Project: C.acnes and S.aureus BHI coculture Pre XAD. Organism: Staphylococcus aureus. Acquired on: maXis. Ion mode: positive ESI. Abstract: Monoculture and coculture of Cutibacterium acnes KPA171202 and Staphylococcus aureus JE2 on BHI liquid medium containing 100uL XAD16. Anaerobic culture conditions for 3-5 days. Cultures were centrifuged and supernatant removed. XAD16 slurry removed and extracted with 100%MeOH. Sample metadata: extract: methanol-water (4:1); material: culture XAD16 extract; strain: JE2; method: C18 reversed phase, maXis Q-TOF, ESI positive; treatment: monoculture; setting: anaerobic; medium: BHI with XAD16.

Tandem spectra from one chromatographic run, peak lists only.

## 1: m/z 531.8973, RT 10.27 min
peakList <- data.frame(mz = c(157.121, 158.125, 215.166, 233.176, 281.120, 347.142, 371.239, 403.202, 404.206, 405.217, 411.262, 429.280, 459.267, 460.265, 461.280, 515.325, 516.326, 529.374),
  intensity = c(30, 9, 10, 6, 4, 23, 10, 100, 19, 8, 5, 7, 56, 16, 5, 23, 16, 8))

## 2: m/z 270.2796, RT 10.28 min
peakList <- data.frame(mz = c(107.061, 122.098, 124.111, 140.105, 158.153, 167.112, 168.102, 169.083, 197.078, 197.122, 207.150, 224.135, 225.124, 225.160, 226.147, 227.154, 254.246, 270.279),
  intensity = c(7, 10, 7, 18, 8, 8, 29, 7, 8, 8, 39, 13, 10, 85, 29, 9, 7, 100))

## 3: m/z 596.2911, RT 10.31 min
peakList <- data.frame(mz = c(109.099, 113.062, 118.088, 267.299, 280.263, 292.088, 309.325, 310.309, 311.314, 315.131, 324.092, 324.128, 409.216, 462.235, 497.280, 537.308, 593.388, 596.292),
  intensity = c(7, 5, 6, 4, 4, 3, 5, 21, 4, 5, 5, 4, 5, 4, 10, 11, 5, 100))

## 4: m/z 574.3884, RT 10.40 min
peakList <- data.frame(mz = c(157.124, 158.126, 159.136, 177.116, 185.085, 215.165, 273.207, 276.117, 295.189, 326.204, 371.232, 376.185, 383.185, 429.298, 445.176, 572.025, 572.496, 574.394),
  intensity = c(35, 12, 8, 9, 5, 13, 6, 7, 10, 6, 9, 6, 6, 6, 7, 10, 6, 100))

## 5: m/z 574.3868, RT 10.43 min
peakList <- data.frame(mz = c(115.077, 157.122, 158.123, 206.141, 215.162, 229.155, 233.181, 273.204, 353.229, 371.242, 411.278, 429.283, 469.312, 487.322, 545.374, 563.387, 572.024, 574.387),
  intensity = c(2, 9, 1, 2, 2, 1, 1, 1, 2, 2, 1, 2, 1, 2, 1, 1, 2, 100))

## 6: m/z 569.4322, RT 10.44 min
peakList <- data.frame(mz = c(99.079, 115.075, 157.123, 158.125, 159.141, 175.138, 215.164, 233.173, 273.203, 284.294, 295.190, 310.310, 311.312, 327.346, 353.236, 371.241, 411.265, 429.276),
  intensity = c(11, 23, 100, 11, 8, 8, 26, 16, 8, 13, 14, 13, 19, 9, 10, 23, 10, 15))

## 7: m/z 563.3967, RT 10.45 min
peakList <- data.frame(mz = c(115.079, 117.090, 157.122, 158.126, 215.166, 281.293, 282.279, 283.286, 299.307, 309.325, 310.312, 327.339, 371.240, 411.272, 429.280, 487.320, 560.520, 561.524),
  intensity = c(13, 19, 100, 15, 23, 18, 68, 20, 35, 13, 57, 39, 21, 14, 24, 18, 60, 34))

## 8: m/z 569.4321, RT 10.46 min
peakList <- data.frame(mz = c(115.078, 117.090, 157.122, 158.126, 175.132, 215.166, 273.206, 282.280, 283.261, 283.283, 284.292, 295.187, 311.298, 353.229, 371.237, 429.282, 447.286, 487.322),
  intensity = c(18, 11, 100, 9, 15, 32, 9, 17, 10, 10, 13, 12, 12, 12, 15, 14, 9, 10))

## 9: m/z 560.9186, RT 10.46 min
peakList <- data.frame(mz = c(115.076, 117.092, 157.124, 158.125, 175.133, 215.163, 233.175, 295.190, 353.228, 360.206, 371.240, 411.263, 429.284, 430.288, 469.314, 487.337, 527.351, 558.388),
  intensity = c(10, 27, 100, 7, 11, 21, 9, 14, 11, 8, 22, 7, 40, 8, 9, 9, 11, 10))

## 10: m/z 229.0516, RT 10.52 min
peakList <- data.frame(mz = c(99.068, 105.070, 107.063, 125.072, 147.092, 148.087, 181.098, 183.093, 183.165, 184.095, 185.093, 189.111, 201.067),
  intensity = c(4, 5, 5, 5, 4, 30, 9, 100, 4, 7, 4, 5, 5))

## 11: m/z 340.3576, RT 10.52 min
peakList <- data.frame(mz = c(98.106, 102.094, 123.118, 147.030, 165.128, 177.168, 183.104, 200.106, 200.200, 212.040, 225.133, 228.231, 293.186, 294.172, 296.126, 338.281, 338.336, 340.355),
  intensity = c(6, 6, 4, 6, 4, 5, 4, 4, 5, 5, 5, 5, 5, 6, 4, 36, 4, 100))

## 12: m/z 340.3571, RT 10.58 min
peakList <- data.frame(mz = c(95.091, 97.067, 102.036, 134.098, 138.056, 195.118, 198.124, 219.213, 257.144, 266.186, 283.136, 294.177, 307.157, 312.202, 338.284, 340.358),
  intensity = c(5, 4, 4, 21, 5, 5, 5, 4, 5, 6, 4, 10, 4, 4, 42, 100))

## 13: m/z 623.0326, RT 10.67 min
peakList <- data.frame(mz = c(287.947, 289.946, 290.929, 331.952, 351.959, 391.975, 393.970, 413.978, 415.971, 455.989, 475.993, 477.990, 478.989, 540.006, 541.007, 558.016, 559.014, 623.030),
  intensity = c(8, 8, 6, 12, 7, 5, 28, 17, 15, 20, 29, 44, 5, 100, 11, 32, 6, 96))

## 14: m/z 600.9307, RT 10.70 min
peakList <- data.frame(mz = c(115.076, 117.092, 157.122, 158.126, 177.118, 206.140, 215.163, 216.166, 233.174, 273.203, 295.188, 353.230, 371.241, 389.254, 429.280, 487.323, 545.366, 582.383),
  intensity = c(17, 10, 100, 15, 10, 19, 40, 8, 15, 11, 10, 9, 25, 9, 34, 21, 11, 8))

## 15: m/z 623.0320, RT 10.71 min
peakList <- data.frame(mz = c(204.974, 289.943, 331.954, 333.947, 351.958, 352.948, 353.957, 393.970, 413.977, 415.971, 455.987, 457.985, 475.993, 477.989, 540.006, 541.006, 558.017, 623.032),
  intensity = c(6, 6, 10, 5, 9, 5, 5, 24, 14, 15, 19, 7, 20, 48, 97, 11, 36, 100))

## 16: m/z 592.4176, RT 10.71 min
peakList <- data.frame(mz = c(115.074, 123.118, 157.122, 159.139, 215.163, 233.179, 282.293, 295.192, 309.326, 310.308, 311.312, 327.335, 371.245, 382.108, 429.280, 527.364, 545.366, 589.558),
  intensity = c(11, 10, 100, 8, 27, 9, 8, 20, 14, 56, 12, 19, 22, 7, 21, 10, 13, 18))

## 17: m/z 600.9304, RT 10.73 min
peakList <- data.frame(mz = c(99.082, 115.075, 117.093, 157.122, 158.126, 177.117, 206.140, 215.164, 233.175, 273.208, 295.190, 353.233, 371.240, 411.268, 429.281, 487.321, 582.376, 585.396),
  intensity = c(12, 22, 8, 100, 8, 13, 20, 30, 11, 8, 8, 8, 14, 9, 27, 9, 8, 8))

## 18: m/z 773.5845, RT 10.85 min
peakList <- data.frame(mz = c(95.087, 116.068, 139.075, 163.115, 179.183, 203.139, 219.174, 220.175, 251.100, 299.062, 303.175, 510.347, 511.352, 773.589),
  intensity = c(6, 5, 5, 5, 5, 6, 62, 10, 5, 6, 5, 6, 5, 100))

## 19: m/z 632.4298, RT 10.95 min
peakList <- data.frame(mz = c(157.123, 158.127, 206.141, 215.163, 233.174, 255.158, 371.238, 373.247, 381.293, 411.276, 429.281, 469.306, 487.321, 527.343, 629.477, 629.611, 630.562, 632.432),
  intensity = c(31, 5, 2, 7, 4, 2, 9, 3, 2, 3, 6, 3, 3, 4, 2, 2, 3, 100))

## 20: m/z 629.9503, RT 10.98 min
peakList <- data.frame(mz = c(99.079, 115.075, 117.090, 157.123, 177.120, 215.164, 233.175, 235.158, 273.209, 353.230, 371.240, 372.239, 389.251, 411.267, 429.279, 469.322, 487.319, 545.377),
  intensity = c(11, 25, 18, 100, 9, 49, 25, 12, 12, 11, 25, 8, 7, 7, 14, 7, 12, 8))

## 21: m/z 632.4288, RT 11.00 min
peakList <- data.frame(mz = c(157.122, 158.125, 177.120, 206.141, 215.163, 235.162, 255.157, 273.203, 295.189, 371.241, 372.240, 411.269, 429.282, 487.323, 527.359, 585.388, 611.905, 632.428),
  intensity = c(5, 1, 1, 2, 2, 1, 1, 1, 1, 2, 1, 1, 2, 1, 1, 1, 1, 100))

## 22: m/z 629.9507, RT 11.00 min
peakList <- data.frame(mz = c(99.080, 115.076, 117.090, 157.122, 158.126, 175.133, 177.119, 206.142, 215.164, 216.168, 233.175, 235.161, 331.246, 353.229, 371.241, 429.284, 469.312, 487.324),
  intensity = c(8, 11, 11, 100, 13, 8, 11, 16, 45, 9, 20, 12, 10, 8, 15, 26, 10, 15))

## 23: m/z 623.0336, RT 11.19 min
peakList <- data.frame(mz = c(290.927, 331.952, 333.949, 351.958, 353.955, 391.977, 393.973, 395.963, 413.975, 415.973, 455.985, 457.980, 475.990, 477.989, 540.007, 541.011, 558.015, 623.033),
  intensity = c(7, 11, 6, 7, 6, 6, 24, 7, 13, 16, 26, 6, 21, 39, 100, 15, 26, 77))

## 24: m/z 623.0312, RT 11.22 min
peakList <- data.frame(mz = c(274.934, 289.941, 290.926, 331.954, 351.961, 354.941, 393.975, 395.969, 413.974, 415.975, 455.985, 457.985, 475.993, 477.987, 540.003, 541.009, 558.017, 623.031),
  intensity = c(6, 8, 6, 14, 7, 6, 26, 7, 20, 11, 19, 9, 23, 44, 100, 17, 41, 91))

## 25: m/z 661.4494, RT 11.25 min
peakList <- data.frame(mz = c(99.079, 118.100, 157.124, 177.124, 206.138, 207.143, 215.165, 255.161, 295.181, 371.236, 429.292, 469.309, 488.328, 495.278, 563.373, 659.404, 659.449, 661.447),
  intensity = c(7, 5, 23, 5, 6, 4, 9, 4, 9, 7, 6, 5, 5, 5, 5, 4, 5, 100))

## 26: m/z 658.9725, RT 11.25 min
peakList <- data.frame(mz = c(115.075, 157.123, 158.126, 175.130, 177.119, 186.123, 206.142, 215.168, 229.149, 233.177, 255.158, 273.205, 293.204, 371.242, 429.276, 527.347, 603.398, 632.434),
  intensity = c(23, 100, 43, 16, 14, 16, 14, 80, 18, 23, 13, 26, 14, 18, 17, 19, 14, 18))

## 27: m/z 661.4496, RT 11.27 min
peakList <- data.frame(mz = c(115.077, 157.122, 158.123, 215.163, 233.176, 235.166, 273.206, 291.220, 331.247, 353.223, 371.237, 429.280, 447.294, 487.322, 527.364, 545.371, 659.242, 661.448),
  intensity = c(3, 16, 2, 2, 3, 2, 2, 2, 2, 3, 2, 4, 2, 2, 2, 3, 2, 100))

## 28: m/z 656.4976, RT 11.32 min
peakList <- data.frame(mz = c(108.090, 115.074, 117.090, 157.122, 158.128, 175.133, 206.139, 215.166, 216.169, 233.174, 273.205, 353.241, 371.237, 429.283, 447.289, 469.328, 487.326, 545.369),
  intensity = c(8, 29, 11, 100, 21, 12, 12, 45, 12, 23, 17, 11, 13, 16, 9, 12, 13, 10))

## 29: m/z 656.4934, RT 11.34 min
peakList <- data.frame(mz = c(99.085, 115.077, 157.122, 158.123, 175.131, 215.164, 216.162, 233.177, 234.179, 273.216, 295.189, 313.191, 353.229, 371.243, 411.271, 429.280, 487.332, 621.410),
  intensity = c(10, 21, 100, 8, 28, 49, 8, 39, 10, 12, 17, 12, 19, 27, 13, 24, 15, 8))

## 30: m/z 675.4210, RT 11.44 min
peakList <- data.frame(mz = c(104.052, 138.130, 147.077, 233.059, 273.130, 348.158, 348.184, 387.096, 672.570, 673.449, 673.539, 673.595, 675.426),
  intensity = c(9, 6, 5, 4, 6, 5, 5, 6, 5, 5, 8, 5, 100))

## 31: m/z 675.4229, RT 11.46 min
peakList <- data.frame(mz = c(159.044, 197.129, 197.200, 244.122, 247.097, 247.138, 253.122, 345.113, 489.170, 505.347, 673.525, 675.425),
  intensity = c(4, 4, 5, 4, 4, 4, 4, 4, 4, 4, 11, 100))

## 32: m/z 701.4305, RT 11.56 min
peakList <- data.frame(mz = c(117.094, 174.015, 192.100, 210.056, 223.096, 228.065, 264.206, 285.139, 301.105, 309.320, 386.211, 389.114, 511.277, 551.315, 570.186, 640.399, 699.234, 701.429),
  intensity = c(3, 3, 2, 3, 3, 3, 2, 2, 3, 2, 2, 2, 2, 3, 2, 3, 4, 100))

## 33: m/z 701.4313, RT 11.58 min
peakList <- data.frame(mz = c(132.985, 150.079, 299.069, 355.068, 356.074, 599.169, 602.256, 632.999, 640.197, 701.431),
  intensity = c(2, 2, 2, 3, 2, 2, 2, 2, 2, 100))

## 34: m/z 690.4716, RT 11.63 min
peakList <- data.frame(mz = c(115.079, 157.121, 206.145, 215.162, 255.159, 273.199, 322.217, 353.234, 371.235, 372.251, 411.268, 429.292, 438.016, 447.281, 487.330, 527.359, 603.397, 690.473),
  intensity = c(4, 32, 4, 3, 4, 3, 3, 4, 3, 3, 4, 4, 3, 3, 4, 3, 3, 100))

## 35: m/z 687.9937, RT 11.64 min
peakList <- data.frame(mz = c(115.074, 157.123, 158.127, 175.132, 177.118, 215.168, 216.170, 233.176, 273.208, 293.703, 295.185, 331.255, 353.233, 411.266, 429.277, 543.357, 685.426, 686.434),
  intensity = c(12, 100, 15, 7, 10, 28, 7, 11, 15, 7, 9, 7, 9, 8, 9, 8, 15, 11))

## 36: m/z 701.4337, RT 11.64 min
peakList <- data.frame(mz = c(139.078, 223.064, 224.062, 280.137, 355.063, 360.167, 406.181, 419.182, 437.187, 699.317, 699.421, 701.427),
  intensity = c(5, 6, 6, 4, 5, 5, 4, 4, 4, 6, 100, 89))

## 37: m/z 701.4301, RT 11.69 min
peakList <- data.frame(mz = c(174.999, 197.089, 229.174, 253.081, 283.117, 299.068, 359.032, 463.231, 468.987, 606.286, 699.412, 701.427),
  intensity = c(3, 3, 3, 4, 4, 4, 3, 3, 3, 4, 43, 100))

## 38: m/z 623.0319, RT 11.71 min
peakList <- data.frame(mz = c(291.940, 311.946, 329.954, 331.953, 351.954, 352.946, 393.972, 413.974, 415.968, 455.991, 457.974, 475.990, 477.989, 478.983, 540.004, 541.005, 558.013, 623.035),
  intensity = c(8, 8, 6, 11, 10, 11, 16, 15, 13, 21, 6, 18, 42, 9, 100, 12, 26, 50))

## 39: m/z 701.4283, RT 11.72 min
peakList <- data.frame(mz = c(139.126, 152.109, 177.114, 189.124, 223.064, 299.057, 355.077, 363.223, 370.970, 389.302, 613.519, 699.417, 701.433),
  intensity = c(5, 6, 5, 7, 7, 6, 8, 5, 6, 5, 6, 31, 100))

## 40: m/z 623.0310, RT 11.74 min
peakList <- data.frame(mz = c(248.981, 269.935, 287.948, 289.940, 331.952, 393.967, 413.977, 414.976, 415.969, 455.986, 457.977, 475.994, 477.987, 496.005, 540.006, 541.007, 558.018, 623.032),
  intensity = c(9, 10, 7, 11, 16, 17, 11, 8, 12, 17, 9, 32, 44, 7, 97, 14, 46, 100))

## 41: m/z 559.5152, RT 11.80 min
peakList <- data.frame(mz = c(109.100, 123.042, 139.030, 165.108, 176.062, 182.086, 188.070, 194.979, 212.148, 213.011, 261.154, 281.104, 328.068, 414.131, 433.148, 468.263, 557.440, 559.517),
  intensity = c(5, 6, 6, 6, 9, 6, 10, 5, 6, 6, 5, 6, 6, 6, 8, 6, 20, 100))

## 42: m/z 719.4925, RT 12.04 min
peakList <- data.frame(mz = c(132.099, 132.985, 157.122, 158.127, 177.118, 195.108, 206.143, 215.163, 233.178, 353.230, 371.237, 429.284, 487.323, 540.230, 545.384, 717.030, 717.480, 719.489),
  intensity = c(3, 4, 39, 5, 8, 3, 4, 10, 4, 8, 4, 8, 6, 3, 4, 3, 3, 100))

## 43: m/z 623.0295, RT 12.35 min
peakList <- data.frame(mz = c(125.994, 167.147, 190.092, 191.957, 289.945, 351.962, 376.066, 413.971, 416.950, 475.988, 477.997, 540.009, 541.003, 558.012, 559.006, 620.423, 621.391, 623.030),
  intensity = c(34, 15, 15, 18, 17, 17, 16, 28, 18, 30, 52, 98, 16, 23, 16, 20, 30, 100))

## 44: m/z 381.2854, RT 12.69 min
peakList <- data.frame(mz = c(112.078, 166.088, 176.067, 180.103, 182.122, 206.121, 225.167, 234.116, 235.118, 236.127, 263.140, 279.172, 291.169, 292.178, 336.225, 337.231, 338.235, 381.288),
  intensity = c(15, 7, 16, 7, 10, 12, 9, 33, 13, 23, 11, 15, 72, 13, 49, 14, 7, 100))

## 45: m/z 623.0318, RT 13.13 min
peakList <- data.frame(mz = c(289.946, 331.954, 333.948, 349.962, 351.958, 353.955, 393.970, 395.965, 413.976, 415.971, 455.988, 457.987, 475.993, 477.989, 540.005, 541.008, 558.017, 623.032),
  intensity = c(7, 12, 4, 4, 8, 5, 17, 4, 11, 10, 16, 4, 20, 34, 85, 10, 27, 100))

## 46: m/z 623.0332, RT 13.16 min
peakList <- data.frame(mz = c(289.941, 290.929, 329.959, 331.955, 351.962, 353.956, 393.971, 413.978, 415.974, 455.987, 457.985, 475.993, 477.988, 478.990, 540.006, 541.007, 558.018, 623.031),
  intensity = c(6, 5, 5, 9, 6, 5, 23, 17, 16, 16, 4, 21, 38, 4, 100, 12, 32, 92))

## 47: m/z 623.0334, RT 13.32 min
peakList <- data.frame(mz = c(269.939, 289.944, 291.940, 331.955, 351.959, 373.965, 393.972, 413.978, 415.972, 455.988, 457.985, 475.993, 477.989, 478.987, 540.006, 541.010, 558.017, 623.032),
  intensity = c(5, 7, 5, 15, 8, 5, 22, 15, 13, 21, 7, 23, 39, 6, 98, 11, 36, 100))

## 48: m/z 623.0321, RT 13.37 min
peakList <- data.frame(mz = c(287.948, 289.944, 291.940, 331.954, 351.962, 353.955, 373.964, 393.970, 413.977, 415.973, 455.987, 457.982, 475.994, 477.990, 540.006, 541.007, 558.017, 623.033),
  intensity = c(5, 7, 5, 13, 9, 5, 5, 23, 13, 12, 20, 8, 23, 42, 100, 10, 33, 96))

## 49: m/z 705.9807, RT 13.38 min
peakList <- data.frame(mz = c(227.113, 229.157, 244.129, 280.095, 433.350, 542.877, 569.986, 573.879, 622.041, 623.025, 625.516, 644.012, 645.009, 646.012, 705.989),
  intensity = c(5, 5, 7, 4, 4, 5, 4, 4, 15, 5, 6, 100, 13, 4, 20))

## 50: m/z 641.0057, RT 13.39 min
peakList <- data.frame(mz = c(138.053, 186.129, 204.103, 209.012, 215.132, 250.939, 297.979, 439.305, 493.192, 534.737, 542.329, 546.771, 551.333, 573.862, 576.645, 602.022, 622.026, 641.008),
  intensity = c(19, 23, 18, 20, 25, 18, 21, 24, 22, 19, 18, 21, 20, 18, 21, 100, 28, 25))

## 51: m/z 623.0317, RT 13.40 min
peakList <- data.frame(mz = c(269.938, 289.943, 331.954, 333.950, 351.960, 353.955, 393.970, 395.964, 413.976, 415.972, 455.988, 457.984, 475.993, 477.989, 540.006, 541.009, 558.016, 623.032),
  intensity = c(5, 7, 11, 4, 10, 5, 20, 4, 13, 14, 18, 6, 21, 39, 97, 12, 33, 100))

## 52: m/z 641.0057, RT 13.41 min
peakList <- data.frame(mz = c(179.001, 186.085, 206.874, 244.132, 258.151, 293.126, 355.896, 368.436, 377.019, 378.136, 493.262, 525.165, 566.727, 575.922, 576.138, 602.022, 603.025, 622.020),
  intensity = c(16, 17, 19, 25, 20, 17, 16, 17, 17, 18, 18, 17, 25, 16, 21, 100, 28, 66))

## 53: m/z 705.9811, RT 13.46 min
peakList <- data.frame(mz = c(118.089, 206.926, 230.117, 244.122, 371.231, 378.216, 477.212, 521.457, 583.251, 602.027, 608.203, 622.028, 644.011, 645.011, 705.973),
  intensity = c(5, 4, 8, 5, 4, 4, 4, 5, 5, 6, 4, 39, 100, 14, 15))

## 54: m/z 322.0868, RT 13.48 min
peakList <- data.frame(mz = c(97.032, 110.034, 135.030, 152.057, 153.057, 163.004, 176.944, 218.880, 255.058, 271.088, 273.056, 275.060, 275.111, 289.112, 292.882, 292.915, 317.106, 319.864),
  intensity = c(6, 11, 6, 100, 10, 6, 5, 6, 6, 6, 7, 10, 7, 10, 7, 6, 16, 7))

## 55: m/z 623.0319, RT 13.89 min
peakList <- data.frame(mz = c(287.947, 289.942, 331.954, 351.960, 353.956, 393.970, 395.967, 413.976, 415.972, 455.987, 457.984, 475.994, 477.990, 478.987, 540.007, 541.008, 558.016, 623.032),
  intensity = c(5, 7, 11, 9, 5, 20, 5, 14, 13, 21, 6, 24, 41, 5, 100, 11, 35, 97))

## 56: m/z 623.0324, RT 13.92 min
peakList <- data.frame(mz = c(289.943, 329.957, 331.953, 351.959, 353.956, 373.962, 393.971, 413.976, 415.973, 455.987, 457.982, 475.993, 477.989, 478.988, 540.006, 541.010, 558.016, 623.032),
  intensity = c(6, 5, 11, 9, 5, 6, 22, 16, 14, 19, 6, 22, 42, 5, 95, 11, 36, 100))

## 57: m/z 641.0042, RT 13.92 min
peakList <- data.frame(mz = c(284.066, 321.959, 367.353, 370.840, 385.830, 395.373, 396.856, 581.959, 602.026, 603.026),
  intensity = c(22, 26, 29, 22, 22, 30, 22, 24, 100, 61))
